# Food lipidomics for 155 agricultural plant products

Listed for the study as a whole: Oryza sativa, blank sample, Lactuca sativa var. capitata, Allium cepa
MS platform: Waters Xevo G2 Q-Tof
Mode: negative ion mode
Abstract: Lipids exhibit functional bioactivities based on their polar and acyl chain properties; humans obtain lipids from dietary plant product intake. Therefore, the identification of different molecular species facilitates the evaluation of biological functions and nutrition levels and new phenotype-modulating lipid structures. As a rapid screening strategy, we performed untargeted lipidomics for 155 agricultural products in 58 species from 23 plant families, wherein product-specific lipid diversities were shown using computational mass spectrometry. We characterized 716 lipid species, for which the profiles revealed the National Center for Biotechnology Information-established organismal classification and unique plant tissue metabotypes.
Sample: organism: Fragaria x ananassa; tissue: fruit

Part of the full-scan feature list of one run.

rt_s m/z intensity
424 107.027 1.4e2
424 219.846 4.6e2
424 672.484 1.6e2
424 115.922 1.3e2
424 699.493 2.7e2
424 148.055 2.4e2
424 1448.956 1.8e2
424 221.844 1.8e2
425 218.872 2.2e2
425 324.712 1.5e2
425 195.812 2.8e2
425 180.862 2.6e2
426 146.969 2.7e2
426 322.717 3.9e2
426 697.483 2.4e2
426 121.039 2.3e2
426 219.841 4.3e2
426 136.050 1.9e2
427 485.281 4.1e2
427 137.036 1.4e2
427 139.009 3.4e2
427 672.482 1.5e2
427 324.718 1.2e2
428 669.449 3.7e2
428 197.809 3.0e2
428 106.043 2.3e2
428 1424.968 1.2e2
428 1397.952 1.7e2
429 243.898 2.7e2
429 699.513 2.0e2
429 185.915 1.6e2
430 698.479 2.8e2
430 918.678 2.1e2
430 106.043 1.6e2
430 231.933 1.2e2
430 146.879 1.8e2
430 137.031 1.5e2
430 201.958 1.2e2
430 138.018 1.2e2
431 219.847 5.0e2
431 320.724 2.2e2
431 909.657 1.9e2
431 221.846 3.0e2
431 1423.934 1.9e2
431 673.472 1.8e2
431 112.983 1.3e2
431 115.004 3.4e2
431 107.025 1.9e2
431 112.993 1.5e2
431 695.464 4.7e2
431 195.810 4.1e2
431 257.817 2.0e2
431 908.654 2.0e2
431 175.056 8.7e1
432 1424.969 1.9e2
432 300.205 1.8e2
432 324.713 1.2e2
432 699.493 1.6e2
432 322.717 3.8e2
432 693.447 2.6e2
432 669.452 3.8e2
432 219.844 3.6e2
432 142.885 2.9e2
432 160.890 2.6e2
432 115.001 2.2e2
432 1448.960 1.8e2
433 148.052 3.0e2
433 670.454 2.9e2
433 1450.979 1.0e2
433 695.461 4.7e2
433 109.037 4.5e2
433 672.476 3.0e2
434 201.957 2.6e2
434 485.278 2.2e2
434 123.054 3.8e2
434 320.709 1.6e2
434 121.040 1.9e2
434 671.466 4.1e2
434 142.881 2.8e2
435 187.941 2.4e2
435 324.716 1.6e2
435 137.004 1.1e2
435 106.041 3.7e2
435 144.884 3.5e2
435 199.807 2.1e2
435 697.483 4.0e2
435 121.031 1.9e2
435 122.034 1.2e2
435 156.980 9.6e1
436 221.844 3.8e2
436 101.932 2.9e2
436 130.042 1.3e2
436 199.803 2.3e2
436 159.979 2.9e2
436 123.057 2.1e2
437 669.453 2.9e2
437 134.037 2.1e2
437 243.898 2.0e2
437 142.882 3.2e2
437 1423.943 1.3e2
